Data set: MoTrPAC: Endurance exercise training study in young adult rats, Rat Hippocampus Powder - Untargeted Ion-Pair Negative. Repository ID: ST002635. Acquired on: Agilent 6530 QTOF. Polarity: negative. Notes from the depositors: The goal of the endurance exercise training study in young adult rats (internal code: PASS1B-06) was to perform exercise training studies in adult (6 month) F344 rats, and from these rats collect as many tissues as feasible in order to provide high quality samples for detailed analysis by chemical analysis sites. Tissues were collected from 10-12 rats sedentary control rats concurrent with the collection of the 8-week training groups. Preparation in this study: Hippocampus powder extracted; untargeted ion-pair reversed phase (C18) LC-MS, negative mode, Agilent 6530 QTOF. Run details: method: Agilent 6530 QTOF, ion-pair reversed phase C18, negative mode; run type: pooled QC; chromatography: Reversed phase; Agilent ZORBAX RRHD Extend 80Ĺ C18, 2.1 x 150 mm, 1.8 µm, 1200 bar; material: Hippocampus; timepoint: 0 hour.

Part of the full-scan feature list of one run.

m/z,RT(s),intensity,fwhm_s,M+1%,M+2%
826.786,848,3.7e3,67,-,-
996.740,853,4.4e3,30,-,-
553.302,853,3.3e3,7,46,-
1081.717,855,4.2e3,28,-,-
953.041,855,2.6e3,24,-,-
572.311,855,2.6e3,13,43,-
467.287,855,2.5e3,19,-,-
470.247,858,1.2e4,8,35,-
1081.685,858,4.1e3,8,-,-
741.785,859,3.4e3,9,-,-
467.271,859,2.9e3,9,-,-
389.297,861,2.8e3,9,-,-
265.140,863,7.2e3,7,-,-
529.337,863,4.1e3,6,41,-
468.275,863,2.6e3,9,37,-
982.961,864,1.4e4,8,-,-
561.342,864,1.1e4,4,-,-
552.073,864,4.4e3,9,-,-
806.999,864,4.0e3,11,-,-
572.293,864,3.8e3,9,48,-
979.987,865,1.1e4,9,30,-
382.122,865,4.5e3,10,25,-
298.147,865,4.5e3,5,-,-
809.576,865,2.6e3,8,-,-
976.957,867,3.4e3,8,-,-
1146.902,867,2.5e3,10,-,-
981.015,868,3.9e4,3,-,-
984.997,868,1.3e4,7,16,-
1062.026,868,4.3e3,9,38,35
1166.697,871,3.5e3,6,-,-
996.742,871,3.4e3,6,-,-
1081.715,872,3.5e3,9,-,-
911.765,872,3.2e3,6,-,-
826.788,872,3.2e3,9,-,-
741.809,873,3.2e3,32,-,-
484.277,873,2.5e3,15,-,-
581.333,874,4.0e3,6,37,-
572.312,876,4.3e3,20,46,32
1160.947,876,3.1e3,13,-,-
651.079,877,8.1e3,12,28,-
313.170,877,3.5e3,10,-,-
393.172,878,4.5e3,11,33,-
421.227,879,9.7e3,6,26,10
815.282,879,6.1e3,9,41,20
900.259,879,4.8e3,9,46,21
730.304,879,4.8e3,9,45,-
623.345,879,4.6e3,9,43,-
301.166,879,3.7e3,6,-,-
361.187,879,3.6e3,5,-,-
985.236,879,3.5e3,9,50,29
311.169,880,5.6e4,11,20,-
575.374,880,2.9e4,10,35,13
396.146,880,1.7e4,9,21,6
481.124,880,1.0e4,10,24,10
736.057,880,6.7e3,13,21,12
645.327,880,6.3e3,9,46,34
821.034,880,6.1e3,13,33,-
990.991,880,4.5e3,13,34,-
1155.190,880,2.7e3,10,-,-
566.101,881,7.8e3,13,-,-
1075.972,881,4.2e3,12,27,-
1070.214,881,3.8e3,9,40,25
906.012,882,5.0e3,14,-,-
734.412,882,2.8e3,6,-,-
389.309,883,3.6e3,24,-,-
567.354,884,3.3e3,7,-,-
619.289,885,1.8e4,6,37,7
704.266,885,5.5e3,6,33,-
808.598,887,7.2e3,38,75,-
544.275,888,5.1e3,9,34,15
325.185,890,5.5e4,11,24,6
589.389,890,2.1e4,10,34,-
653.301,890,1.1e4,9,37,10
293.180,890,3.6e3,7,-,-
758.336,890,2.7e3,10,-,-
407.188,891,3.6e3,12,30,-
651.376,891,3.0e3,9,45,-
1174.962,891,2.7e3,12,-,-
557.427,891,2.6e3,18,-,-
410.162,892,1.1e4,12,28,10
730.621,892,3.6e3,29,-,-
557.383,892,2.7e3,6,23,-
494.332,893,2.7e3,38,-,-
665.095,894,6.8e3,12,-,-
750.072,894,6.1e3,12,30,17
835.050,894,6.0e3,11,27,-
1089.986,894,3.7e3,13,-,-
555.305,894,3.5e3,11,50,-
673.358,894,3.0e3,10,-,-
552.333,894,2.7e3,9,-,-
928.290,894,2.5e3,10,43,-
844.518,894,2.5e3,6,57,29
580.117,895,7.7e3,12,-,-
495.139,895,7.5e3,12,27,-
920.027,895,4.1e3,13,35,20
609.364,895,3.9e3,6,46,-
496.314,895,3.5e3,38,-,-
1005.005,895,3.1e3,13,43,-
843.314,895,2.6e3,10,60,36
629.321,897,6.8e3,7,36,-
626.346,897,4.7e3,7,32,-
500.278,898,1.0e4,7,31,6
868.520,898,4.4e3,6,73,42
585.255,898,2.9e3,8,30,-
605.321,899,6.2e4,8,33,8
602.346,899,4.6e4,8,35,7
690.298,899,9.6e3,8,42,15
860.253,899,8.2e3,8,38,12
775.275,899,7.0e3,9,33,-
945.231,899,5.9e3,7,33,12
571.291,899,4.6e3,8,-,-
1030.208,899,4.1e3,8,33,-
1148.650,899,3.6e3,5,68,27
1115.185,899,3.5e3,7,46,-
548.319,899,2.7e3,7,45,-
684.349,900,4.6e3,8,44,-
687.325,900,4.6e3,8,42,-
146.966,901,2.1e4,11,-,-
718.417,901,1.2e4,7,52,18
655.421,901,6.0e3,6,56,-
543.306,901,3.4e3,7,-,-
578.346,902,5.3e4,6,30,6
836.253,902,9.6e3,6,32,11
1006.208,902,5.9e3,6,28,-
660.350,902,5.9e3,6,35,-
1124.652,902,4.1e3,6,75,-
476.278,902,3.7e3,7,29,-
581.321,903,7.0e4,6,30,7
339.200,903,2.1e4,6,26,-
666.299,903,1.1e4,7,31,12
603.402,903,6.9e3,9,37,-
751.276,903,6.5e3,7,27,-
921.231,903,6.5e3,6,43,18
663.323,903,5.8e3,6,-,-
1100.652,903,4.4e3,6,70,20
858.531,903,3.9e3,6,58,16
1091.187,903,3.8e3,9,31,15
1185.630,903,3.4e3,6,42,22
362.237,903,2.9e3,6,-,-
1176.162,904,2.9e3,7,45,-
597.304,904,2.9e3,5,41,-
700.293,905,8.6e3,3,-,-
424.177,905,4.0e3,6,-,-
494.297,905,3.0e3,47,-,-
596.342,908,3.0e3,8,-,-
554.304,909,1.9e4,6,30,7
826.786,913,3.7e3,6,-,-
1166.697,913,3.1e3,5,-,-
383.221,913,3.1e3,4,-,-
386.195,913,2.5e3,5,-,-
527.338,914,4.7e3,6,-,-
524.319,914,4.6e3,6,35,-
1081.717,914,4.1e3,5,-,-
911.764,914,4.1e3,6,-,-
996.743,914,3.9e3,6,-,-
607.336,914,3.3e3,8,30,-
687.385,914,3.1e3,5,-,-
656.832,914,2.7e3,6,-,-
478.295,914,2.5e3,5,-,-
544.328,915,9.3e3,6,34,18
255.233,915,4.4e3,7,-,-
546.299,915,2.5e3,6,-,-
359.221,916,8.7e3,7,24,-
444.197,916,4.2e3,7,26,-
662.399,916,2.9e3,3,32,-
277.218,917,3.8e4,5,19,-
362.195,917,1.2e4,6,18,-
452.279,917,9.3e3,7,21,-
577.424,917,8.5e3,6,46,13
796.549,917,2.6e3,5,71,-
772.550,918,4.4e4,5,49,11
857.528,918,6.2e3,6,47,-
527.409,918,6.2e3,5,31,-
854.552,918,4.7e3,6,54,-
947.611,918,3.2e3,6,46,-
309.205,918,2.6e3,7,-,-
557.321,919,2.1e5,9,28,6
554.347,919,1.9e5,8,30,6
1052.654,919,3.8e4,7,67,22
1137.631,919,2.0e4,8,55,20
639.325,919,1.8e4,8,31,10
636.350,919,1.7e4,8,30,11
722.534,919,1.4e4,6,50,11
727.277,919,1.2e4,14,32,11
227.202,919,1.1e4,6,18,-
982.209,919,1.0e4,16,35,17
1049.678,919,9.8e3,6,62,19
480.310,919,4.1e3,10,-,-
441.223,919,3.6e3,8,-,-
718.353,919,3.5e3,8,30,18
1134.658,919,3.5e3,7,46,22
146.966,920,3.0e4,23,-,-
642.299,920,2.8e4,11,31,10
982.991,920,1.8e4,140,-,-
312.179,920,2.6e3,7,-,-
897.231,921,1.4e4,15,36,-
1067.186,921,7.6e3,16,36,14
724.302,921,4.1e3,10,-,-
721.328,921,3.8e3,9,-,-
812.254,922,1.9e4,15,36,-
281.249,922,3.1e3,5,-,-
1152.163,923,6.9e3,17,29,-
550.335,923,3.7e3,7,42,-
478.294,924,7.7e3,7,22,-
1163.647,924,3.4e3,8,72,32
1078.667,925,5.5e3,7,51,19
583.337,926,3.9e4,9,32,8
580.362,926,2.7e4,8,35,7
748.549,926,1.3e4,6,45,11
338.195,926,7.6e3,8,-,-
335.220,926,7.6e3,7,19,-
774.565,926,5.9e3,7,65,-
417.223,926,4.5e3,7,-,-
665.340,926,3.4e3,8,48,-
611.426,926,3.2e3,5,-,-
1093.202,926,3.1e3,12,41,-
662.366,926,2.8e3,9,41,18
253.218,927,4.6e4,6,18,-
529.425,927,9.5e3,6,36,12
507.443,927,8.1e3,6,35,-
668.314,927,7.9e3,9,30,10
838.269,927,6.9e3,10,35,12
923.247,927,6.2e3,9,30,11
753.292,927,4.4e3,10,35,13
420.198,927,4.4e3,8,18,-
1008.223,927,3.7e3,10,40,-
124.984,927,3.4e3,38,-,-
327.233,928,2.6e4,6,27,4
412.211,928,1.0e4,6,31,-
603.440,928,7.1e3,6,51,15
822.568,928,7.0e3,6,63,-
848.581,928,5.1e3,6,51,-
59.015,928,4.0e3,25,-,-
502.202,928,2.7e3,7,-,-
409.236,929,5.8e3,6,32,-
677.455,929,4.0e3,5,45,-
413.291,929,3.2e3,5,-,-
494.215,929,2.5e3,9,-,-
599.321,930,3.3e4,7,40,7
684.299,930,8.8e3,6,25,-
769.275,930,4.1e3,7,34,-
681.326,930,2.5e3,6,-,-
939.232,930,2.5e3,7,43,-
854.254,931,3.5e3,5,35,-
436.284,933,8.4e3,7,24,-
579.439,933,5.1e3,5,43,-
824.586,933,4.8e3,6,58,-
521.262,933,3.2e3,6,-,-
653.455,933,3.1e3,6,68,-
303.233,934,8.8e4,5,23,3
473.283,934,4.2e4,6,31,5
388.211,934,2.8e4,5,23,-
629.455,934,2.8e4,5,49,13
385.237,934,1.9e4,5,18,-
607.473,934,1.3e4,5,42,11
798.566,934,6.8e3,6,59,-
467.238,934,5.6e3,5,23,-
714.433,934,5.3e3,5,47,-
326.193,934,5.1e3,37,-,-
737.487,934,4.1e3,7,54,-
552.217,934,3.1e3,5,26,-
558.260,934,2.7e3,8,29,-
711.460,934,2.6e3,5,66,-
524.300,935,1.0e4,5,26,6
470.215,935,6.2e3,5,38,-
609.277,935,3.2e3,6,37,-
541.327,935,2.8e3,8,-,-
955.675,935,2.5e3,4,66,-
690.433,937,3.9e3,6,-,-
605.456,938,2.7e4,6,41,-
907.678,938,5.6e3,6,58,24
687.459,938,5.3e3,5,56,11
462.299,938,4.1e3,9,33,-
446.214,939,1.5e4,12,22,-
443.239,939,1.2e4,10,27,6
774.566,939,6.4e3,7,47,-
449.188,939,5.8e3,11,-,-
788.581,939,5.0e3,6,48,-
800.581,939,4.2e3,5,48,-
830.440,939,3.1e3,7,71,-
616.169,939,3.0e3,9,42,-
534.166,939,3.0e3,11,-,-
279.234,940,6.4e5,7,20,3
581.456,940,1.7e5,7,38,10
559.474,940,1.3e5,7,39,9
364.211,940,4.3e4,10,23,4
361.236,940,4.2e4,9,24,4
663.458,940,4.2e4,6,41,11
883.677,940,2.9e4,6,66,20
666.433,940,2.3e4,8,39,12
965.680,940,1.3e4,6,57,22
748.436,940,9.9e3,7,42,13
745.461,940,9.1e3,6,45,15
461.145,940,4.1e3,10,31,54
968.659,940,3.7e3,7,73,25
568.361,940,3.4e3,13,-,-
1047.682,940,3.0e3,6,74,26
613.194,940,2.7e3,11,29,-
1050.658,940,2.7e3,7,83,-
528.217,941,5.9e3,9,24,-
525.243,941,4.6e3,11,29,-
571.337,941,4.6e3,14,-,-
833.413,941,4.1e3,7,42,-
751.411,941,3.4e3,8,60,-
609.525,941,2.9e3,16,44,30
531.192,943,3.9e3,11,38,-
631.471,944,1.5e4,6,50,16
933.692,944,3.5e3,6,75,-
713.474,944,3.3e3,4,41,-
716.449,944,3.0e3,6,54,-
329.249,945,2.1e4,6,29,5
414.226,945,4.9e3,8,-,-
411.252,945,3.1e3,6,-,-
802.595,947,6.3e3,7,48,15
267.233,947,5.2e3,6,22,-
569.456,948,4.6e3,5,30,-
543.342,948,2.8e3,10,45,-
59.015,951,4.0e3,13,-,-
569.359,952,2.7e3,10,-,-
1166.696,953,6.6e3,19,12,11
911.764,953,5.6e3,30,-,-
826.786,953,5.1e3,30,-,-
656.831,953,3.5e3,18,-,-
305.249,954,9.9e3,6,24,-
1081.718,954,6.6e3,29,-,-
996.741,954,6.0e3,29,-,-
741.809,955,4.9e3,19,-,-
387.252,955,3.4e3,6,28,-
607.471,955,2.6e3,6,56,-
390.226,956,5.2e3,6,18,-
1075.151,956,2.7e3,5,-,-
565.287,957,7.7e3,5,30,-
820.219,957,4.4e3,6,28,-
735.241,957,4.3e3,6,27,-
650.265,957,4.0e3,6,39,-
990.174,957,2.6e3,6,-,-
905.195,957,2.5e3,9,41,-
480.310,958,2.6e4,6,29,6
415.307,958,3.9e3,6,29,-
562.313,958,3.6e3,5,23,-
1088.649,958,3.4e3,5,59,-
1003.674,959,4.8e3,5,54,-
585.353,960,2.0e5,9,29,6
582.378,960,1.6e5,9,30,7
670.330,960,2.8e4,10,36,8
840.285,960,2.3e4,12,37,10
1108.715,960,2.1e4,5,62,21
925.263,960,1.7e4,13,32,10
755.307,960,1.5e4,11,31,9
1193.693,960,1.3e4,5,52,20
664.381,960,1.1e4,10,44,13
1105.741,960,4.2e3,6,85,23
752.332,960,4.2e3,12,33,-
1096.221,960,3.5e3,15,-,-
611.525,961,4.1e3,6,53,-
828.612,961,3.4e3,9,65,-
749.359,961,2.8e3,10,43,-
778.597,962,1.1e5,7,43,13
667.355,962,1.4e4,12,42,12
863.575,962,1.3e4,8,42,16
583.469,962,6.0e3,6,30,-
425.189,962,3.7e3,9,21,-
948.553,962,3.6e3,7,42,-
837.311,962,2.8e3,12,-,-
255.234,963,5.5e5,7,19,2
511.474,963,1.4e5,7,36,8
533.455,963,8.8e4,7,35,8
337.236,963,2.6e4,8,20,-
860.600,963,2.2e4,6,44,13
893.680,963,6.0e3,6,43,12
1056.819,963,5.9e3,6,76,36
697.461,963,5.3e3,7,43,11
501.242,963,3.8e3,9,-,-
1138.821,963,3.2e3,6,64,25
942.602,963,3.0e3,7,56,26
340.211,964,2.5e4,9,23,-
615.458,964,2.3e4,7,44,9
811.677,964,1.3e4,7,54,18
618.433,964,9.7e3,8,42,10
419.240,964,9.7e3,9,-,-
945.577,964,5.2e3,8,47,22
700.436,964,5.1e3,7,45,13
1030.555,964,2.6e3,7,60,-
422.214,965,1.0e4,8,20,-
586.221,965,2.7e3,8,-,-
1010.239,966,1.2e4,16,34,13
1095.217,966,8.7e3,18,-,-
1180.195,966,7.8e3,17,40,18
504.217,966,4.4e3,9,34,-
559.471,968,3.1e4,6,38,7
537.489,968,3.1e4,7,34,6
641.474,968,7.0e3,5,38,-
863.709,968,5.0e3,7,48,-
644.448,968,4.1e3,5,37,-
889.591,969,6.0e3,8,48,-
854.628,969,3.3e3,6,62,22
804.613,970,4.3e4,8,51,15
886.615,970,7.9e3,8,53,19
416.243,970,2.9e3,6,27,-
281.250,971,7.8e5,8,22,2
